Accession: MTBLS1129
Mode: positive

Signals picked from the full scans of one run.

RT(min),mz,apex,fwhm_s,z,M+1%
2.61,997.900,1.0e4,3,-,-
2.61,713.218,9.4e3,2,-,-
2.61,713.073,7.6e3,2,-,-
2.61,626.323,7.5e3,3,-,-
2.61,720.922,7.2e3,2,-,-
2.61,720.777,7.0e3,2,-,-
2.61,712.930,7.0e3,2,-,-
2.61,844.571,6.6e3,2,-,-
2.61,717.641,6.5e3,2,1,64
2.61,837.071,5.9e3,2,3,76
2.61,357.180,5.7e3,1,-,-
2.61,810.406,5.6e3,2,2,85
2.61,679.211,5.4e3,2,-,-
2.61,836.910,5.3e3,2,3,107
2.61,618.815,5.0e3,2,-,-
2.61,847.060,4.8e3,3,3,80
2.61,314.807,4.6e3,3,-,-
2.61,841.409,4.3e3,3,-,-
2.61,399.524,1.2e4,2,3,65
2.61,448.190,1.0e4,2,3,67
2.61,835.248,8.6e3,3,-,-
2.61,177.139,4.3e3,5,-,-
2.62,416.539,3.0e4,2,3,55
2.62,397.890,2.3e4,2,3,89
2.62,312.659,1.1e4,2,-,-
2.62,616.312,8.9e3,2,-,-
2.62,511.258,7.3e3,3,-,-
2.62,312.911,7.3e3,2,-,-
2.62,598.357,5.4e3,2,-,-
2.62,485.270,5.3e3,2,-,-
2.62,409.212,5.0e3,2,-,-
2.62,543.261,5.0e3,2,2,65
2.62,719.393,4.8e3,1,-,-
2.62,612.309,4.5e3,3,-,-
2.62,411.551,4.1e3,2,-,-
2.62,643.273,4.1e3,2,2,95
2.62,442.593,1.7e4,2,3,68
2.62,608.311,1.6e4,2,2,66
2.62,609.273,1.1e4,2,-,-
2.62,597.321,1.0e4,2,2,62
2.62,336.249,1.0e4,2,-,-
2.62,498.528,7.8e3,2,-,-
2.62,594.311,6.7e3,4,2,65
2.62,664.701,5.9e3,2,-,-
2.62,464.852,5.8e3,2,3,83
2.62,419.167,5.0e3,2,-,-
2.62,663.376,4.6e3,1,-,-
2.63,677.805,2.2e4,1,2,64
2.63,586.330,1.7e4,2,2,70
2.63,476.271,1.3e4,2,2,59
2.63,430.264,1.0e4,2,-,-
2.63,481.590,6.4e3,2,3,77
2.63,508.771,6.2e3,2,-,-
2.63,224.501,6.2e3,2,-,-
2.63,456.846,5.7e3,2,-,-
2.63,574.700,4.1e3,2,-,-
2.63,500.599,1.8e4,2,3,74
2.63,677.642,5.6e3,2,-,-
2.63,351.700,5.6e3,2,-,-
2.63,593.061,5.4e3,2,-,-
2.63,236.999,5.3e3,2,-,-
2.63,587.580,4.9e3,2,-,-
2.63,508.274,4.2e3,2,-,-
2.63,507.948,4.1e3,2,-,-
2.64,736.390,2.3e4,2,2,77
2.64,758.373,1.8e4,2,2,77
2.64,477.251,1.4e4,1,2,58
2.64,755.363,1.4e4,2,2,80
2.64,747.379,1.4e4,2,2,80
2.64,744.375,1.3e4,2,2,92
2.64,496.588,9.3e3,2,3,76
2.64,626.331,8.9e3,2,2,71
2.64,677.496,6.6e3,2,-,-
2.64,677.356,6.4e3,2,-,-
2.64,750.398,5.3e3,2,2,88
2.64,798.351,5.1e3,1,-,-
2.64,218.148,5.1e3,3,-,-
2.64,763.349,4.9e3,3,-,-
2.64,421.753,4.4e3,2,2,56
2.64,790.236,4.3e3,2,-,-
2.64,484.611,2.6e4,2,-,-
2.64,562.615,1.1e4,2,3,85
2.64,363.966,6.7e3,3,-,-
2.64,390.604,5.0e3,2,-,-
2.64,512.763,4.9e3,3,-,-
2.64,390.804,4.8e3,3,-,-
2.64,522.599,4.6e3,3,3,79
2.64,592.945,4.1e3,2,-,-
2.65,494.779,1.1e4,2,-,-
2.65,391.948,7.8e3,2,2,49
2.65,392.206,7.7e3,1,-,-
2.65,414.193,6.8e3,1,-,-
2.65,367.233,6.0e3,2,-,-
2.65,413.946,5.6e3,2,-,-
2.65,346.221,4.7e3,2,-,-
2.65,147.035,4.2e3,18,-,-
2.65,538.944,2.0e4,2,3,92
2.65,458.255,1.2e4,3,2,54
2.65,487.299,6.3e3,2,-,-
2.65,325.542,4.9e3,2,-,-
2.65,599.284,4.3e3,2,-,-
2.66,371.225,2.4e4,2,1,19
2.66,617.828,1.7e4,3,2,79
2.66,594.108,1.0e4,2,-,-
2.66,493.790,7.7e3,2,-,-
2.66,593.712,6.7e3,2,-,-
2.66,359.494,6.6e3,2,-,-
2.66,618.459,5.6e3,2,-,-
2.66,742.126,4.5e3,2,2,49
2.67,823.429,2.4e4,2,3,106
2.67,519.765,2.1e4,2,2,61
2.67,706.511,2.1e4,2,-,-
2.67,705.794,1.3e4,2,1,60
2.67,988.108,1.0e4,2,-,-
2.67,988.310,8.3e3,3,-,-
2.67,617.698,7.6e3,2,-,-
2.67,829.922,6.2e3,2,-,-
2.67,386.873,5.8e3,2,3,62
2.67,467.254,5.6e3,2,-,-
2.67,409.184,5.4e3,2,-,-
2.67,118.122,5.2e3,1,-,-
2.67,362.236,4.7e3,3,-,-
2.67,617.951,2.8e4,3,-,-
2.67,618.205,2.3e4,2,-,-
2.67,706.654,1.2e4,2,-,-
2.67,823.261,9.2e3,3,-,-
2.67,398.734,7.4e3,2,2,46
2.67,988.512,7.3e3,2,-,-
2.67,987.905,6.1e3,2,-,-
2.67,711.655,5.1e3,2,-,-
2.67,465.235,4.2e3,2,-,-
2.67,988.710,4.1e3,2,-,-
2.68,618.080,1.9e4,3,-,-
2.68,687.319,1.9e4,2,2,66
2.68,496.779,8.0e3,2,-,-
2.68,471.200,6.1e3,1,-,-
2.68,544.751,4.5e3,2,-,-
2.68,397.473,4.5e3,1,-,-
2.68,433.193,2.9e4,3,3,63
2.68,468.757,1.4e4,2,-,-
2.68,852.871,1.1e4,2,2,92
2.68,728.887,1.1e4,3,2,108
2.68,649.282,7.2e3,2,-,-
2.68,474.253,6.7e3,2,-,-
2.68,624.673,6.7e3,2,3,81
2.69,833.889,3.0e4,2,2,69
2.69,834.386,2.4e4,2,2,52
2.69,426.938,2.3e4,2,2,46
2.69,568.914,2.2e4,2,3,91
2.69,578.314,2.2e4,2,2,61
2.69,413.454,2.2e4,3,-,-
2.69,409.724,2.2e4,2,2,41
2.69,413.709,2.2e4,2,2,40
2.69,550.940,2.2e4,2,3,98
2.69,628.834,2.1e4,2,2,68
2.69,427.191,2.1e4,2,-,-
2.69,825.905,1.4e4,2,2,92
2.69,728.894,1.4e4,2,2,88
2.69,531.605,1.3e4,2,3,89
2.69,325.151,1.1e4,2,2,29
2.69,563.591,1.0e4,2,3,99
2.69,845.381,9.2e3,2,-,-
2.69,545.280,8.8e3,2,-,-
2.69,863.854,8.5e3,2,-,-
2.69,325.398,8.4e3,2,-,-
2.69,423.193,8.1e3,2,2,49
2.69,581.562,7.9e3,2,3,91
2.69,561.587,7.3e3,2,3,76
2.69,286.137,6.2e3,2,-,-
2.69,576.234,6.1e3,2,-,-
2.69,407.964,5.3e3,2,-,-
2.69,427.691,5.3e3,2,-,-
2.69,387.219,5.2e3,2,-,-
2.69,436.420,4.9e3,2,-,-
2.69,321.699,4.8e3,2,-,-
2.69,334.165,4.6e3,2,-,-
2.69,564.590,4.6e3,1,-,-
2.69,408.218,4.4e3,2,-,-
2.69,574.234,4.3e3,1,3,96
2.69,445.845,4.3e3,2,-,-
2.69,413.462,2.1e4,3,-,-
2.69,486.271,1.3e4,2,3,78
2.69,422.942,9.1e3,2,2,70
2.69,446.236,9.0e3,1,2,41
2.69,554.033,8.4e3,3,-,-
2.69,557.599,7.8e3,2,-,-
2.69,421.445,7.7e3,2,-,-
2.69,582.239,4.9e3,3,-,-
2.69,290.940,4.9e3,1,-,-
2.69,480.502,4.8e3,2,-,-
2.70,553.786,7.9e3,2,2,72
2.70,512.604,7.1e3,2,3,89
2.70,615.341,6.2e3,1,-,-
2.70,640.334,5.5e3,2,-,-
2.70,830.196,4.9e3,2,-,-
2.70,462.575,4.3e3,2,-,-
2.70,758.574,3.0e4,2,1,64
2.70,777.632,2.8e4,2,2,121
2.70,437.865,2.4e4,2,3,65
2.70,373.845,2.1e4,3,3,53
2.70,948.958,1.9e4,2,-,-
2.70,947.962,1.4e4,2,-,-
2.70,560.258,1.2e4,2,2,59
2.70,552.267,1.1e4,4,-,-
2.70,575.299,9.6e3,2,3,73
2.70,957.944,8.6e3,2,-,-
2.70,328.904,8.6e3,2,-,-
2.70,215.125,8.5e3,4,-,-
2.70,957.698,7.7e3,2,2,85
2.70,787.369,7.2e3,1,2,49
2.70,793.387,6.2e3,2,-,-
2.70,506.962,5.7e3,3,-,-
2.70,830.396,5.4e3,2,-,-
2.70,330.200,5.4e3,2,-,-
2.70,407.185,5.2e3,2,-,-
2.70,552.777,5.2e3,2,-,-
2.70,830.797,5.1e3,2,-,-
2.70,774.151,4.8e3,2,-,-
2.70,793.180,4.5e3,2,-,-
2.70,346.201,4.4e3,2,-,-
2.70,374.509,4.3e3,2,-,-
2.70,638.805,4.1e3,1,-,-
2.70,630.300,4.1e3,2,-,-
2.70,450.511,4.1e3,2,-,-
2.70,958.449,4.1e3,2,-,-
2.71,766.366,1.6e4,2,-,-
2.71,147.091,1.2e4,4,-,-
2.71,766.762,1.2e4,2,-,-
2.71,328.651,1.1e4,2,-,-
2.71,766.962,8.4e3,2,-,-
2.71,766.160,6.6e3,2,-,-
2.71,830.596,5.6e3,2,-,-
2.71,126.991,5.0e3,24,-,-
2.71,766.557,1.2e4,3,-,-
2.71,668.848,8.4e3,3,2,55
2.71,465.927,7.4e3,2,3,95
2.72,546.291,1.2e4,2,2,67
2.72,486.586,1.2e4,2,-,-
2.72,583.704,9.5e3,2,-,-
2.72,698.371,8.1e3,2,2,75
2.72,583.900,8.1e3,1,-,-
2.72,681.675,7.3e3,2,3,132
2.72,364.188,7.0e3,4,-,-
2.72,457.267,5.5e3,1,-,-
2.72,668.597,5.2e3,2,2,114
2.72,218.974,4.5e3,19,-,-
2.72,573.307,2.8e4,2,2,61
2.72,511.758,1.3e4,2,-,-
2.72,511.508,1.3e4,2,2,65
2.72,255.942,1.2e4,14,-,-
2.72,516.309,9.3e3,2,2,57
2.72,320.723,7.9e3,2,-,-
2.72,551.629,7.3e3,2,3,85
2.72,457.788,6.7e3,2,-,-
2.72,486.415,6.5e3,2,-,-
2.72,167.549,5.1e3,148,-,-
2.72,584.099,4.4e3,2,-,-
2.73,491.930,1.3e4,3,3,86
2.73,506.269,7.5e3,3,-,-
2.73,417.232,6.7e3,2,-,-
2.73,579.302,5.7e3,2,-,-
2.73,524.610,5.4e3,2,-,-
2.73,290.945,5.3e3,138,-,-
2.73,491.289,5.2e3,2,-,-
2.73,470.329,4.1e3,2,-,-
2.73,407.525,2.0e4,2,3,54
2.73,491.937,1.3e4,3,-,-
2.73,622.797,9.4e3,2,2,77
2.73,218.151,5.4e3,15,-,-
2.73,737.397,5.0e3,3,2,77
2.73,663.317,4.4e3,3,-,-
2.73,504.585,4.2e3,3,-,-
2.74,556.296,2.8e4,2,3,93
2.74,413.885,1.4e4,2,-,-
2.74,448.565,7.9e3,2,-,-
2.74,610.781,7.3e3,2,2,67
2.74,701.335,7.3e3,2,-,-
2.74,620.318,6.9e3,2,2,62
2.74,478.236,6.0e3,1,-,-
2.74,682.337,5.5e3,2,-,-
2.74,833.934,5.4e3,2,-,-
2.74,257.979,5.1e3,3,-,-
2.74,460.215,2.4e4,2,3,71
2.74,456.684,1.6e4,2,2,42
2.74,874.408,1.3e4,2,1,43
2.74,345.413,1.2e4,2,2,29
2.74,400.589,1.0e4,3,-,-
2.74,569.809,7.9e3,2,-,-
2.74,345.664,7.5e3,2,-,-
2.74,426.962,5.9e3,2,-,-
2.74,472.865,5.8e3,2,-,-
2.74,569.282,5.0e3,2,-,-
2.74,437.713,4.9e3,2,-,-
2.74,681.826,4.6e3,2,-,-
2.75,538.781,2.6e4,2,-,-
2.75,538.532,2.3e4,2,2,76
2.75,431.228,9.9e3,2,-,-
2.75,548.292,9.7e3,3,2,52
2.75,400.582,9.2e3,2,3,77
2.75,539.284,7.5e3,2,-,-
2.75,431.032,6.7e3,2,-,-
2.75,431.430,6.5e3,2,-,-
2.75,304.793,5.3e3,2,-,-
2.75,506.521,4.9e3,2,-,-
2.75,263.138,1.7e4,2,-,-
2.75,365.865,1.0e4,2,3,58
2.75,599.389,7.0e3,2,-,-
2.75,476.914,5.4e3,2,3,65
2.75,717.700,4.9e3,2,3,131
2.75,524.201,4.8e3,2,-,-
2.75,465.257,4.8e3,2,-,-
2.75,300.203,4.2e3,2,-,-
2.76,514.805,2.4e4,2,2,55
2.76,415.251,1.7e4,2,-,-
2.76,418.554,1.5e4,2,3,63
2.76,526.268,1.5e4,2,-,-
2.76,627.325,1.0e4,2,2,57
2.76,441.269,9.2e3,2,2,51
2.76,356.188,5.9e3,2,-,-
2.76,596.653,4.8e3,3,3,84
2.76,257.975,4.8e3,12,-,-
2.76,525.863,3.0e4,2,-,-
2.76,526.069,2.5e4,2,-,-
2.76,525.667,2.2e4,2,-,-
2.76,657.080,1.8e4,2,2,49
2.76,656.826,1.3e4,2,2,109
2.76,425.711,1.2e4,3,2,47
2.76,507.935,1.1e4,3,3,82
2.76,343.127,8.7e3,2,-,-
2.76,526.474,6.9e3,2,-,-
2.76,537.290,6.5e3,4,-,-
2.76,403.253,5.1e3,2,-,-
2.76,522.783,4.6e3,3,-,-
2.77,356.685,2.5e4,2,2,35
2.77,815.421,1.1e4,2,-,-
2.77,837.404,1.1e4,2,1,42
2.77,381.205,8.4e3,2,2,32
2.77,359.656,6.6e3,2,-,-
2.77,381.456,6.5e3,1,-,-
2.77,232.927,6.2e3,6,-,-
2.77,715.377,4.9e3,2,-,-
2.77,389.733,4.1e3,2,-,-
2.78,593.327,2.8e4,2,1,24
2.78,408.213,1.5e4,2,2,47
2.78,446.262,1.4e4,2,1,31
2.78,544.628,1.3e4,2,3,89
2.78,502.266,1.2e4,1,-,-
2.78,536.539,1.2e4,2,2,61
2.78,511.290,9.0e3,2,-,-
2.78,397.589,8.1e3,1,-,-
2.78,388.220,6.8e3,2,-,-
2.78,201.123,6.6e3,2,-,-
2.78,375.656,6.2e3,2,-,-
2.78,236.999,5.6e3,8,-,-
2.78,453.569,4.7e3,2,-,-
2.78,455.576,2.0e4,2,3,69
2.78,682.863,6.7e3,2,2,95
2.78,674.875,6.4e3,2,-,-
2.78,106.086,5.9e3,2,-,-
2.78,693.849,4.6e3,2,2,86
2.79,590.627,9.9e3,2,3,62
2.79,657.832,9.9e3,3,-,-
2.79,682.853,6.8e3,2,2,95
2.79,690.397,5.4e3,1,-,-
2.79,372.676,5.4e3,2,-,-
2.79,626.303,4.3e3,2,-,-
2.79,420.764,9.6e3,3,2,44
2.79,615.300,6.0e3,2,-,-
2.79,658.342,5.5e3,3,1,35
2.79,540.542,4.2e3,2,-,-
2.79,614.339,4.1e3,2,-,-
2.80,447.748,8.6e3,2,-,-
2.80,501.285,8.3e3,2,-,-
2.80,476.563,6.7e3,2,-,-
2.80,653.867,6.1e3,2,-,-
2.80,523.296,5.8e3,1,-,-
2.80,451.211,5.7e3,3,-,-
2.80,245.135,5.1e3,2,-,-
2.80,523.497,4.8e3,2,-,-
2.80,610.314,4.6e3,3,-,-
2.80,706.395,4.2e3,2,-,-
2.80,462.255,2.8e4,2,-,-
2.80,447.597,1.5e4,2,3,71
2.80,250.605,8.6e3,2,-,-
2.80,670.895,7.9e3,2,-,-
2.80,589.788,7.1e3,3,-,-
2.80,590.035,6.4e3,2,-,-
2.80,689.854,4.9e3,2,-,-
2.80,406.882,4.4e3,2,-,-
2.81,530.755,9.1e3,2,-,-
2.81,551.781,8.0e3,2,2,58
2.81,424.714,5.7e3,2,-,-
2.81,398.703,1.1e4,2,2,40
2.81,466.542,5.2e3,2,3,77
2.81,681.339,5.1e3,2,-,-
2.81,529.295,5.0e3,2,-,-
2.81,695.352,4.1e3,2,-,-
2.82,469.257,2.9e4,2,2,48
2.82,443.473,2.5e4,3,-,-
2.82,590.954,2.4e4,2,3,94
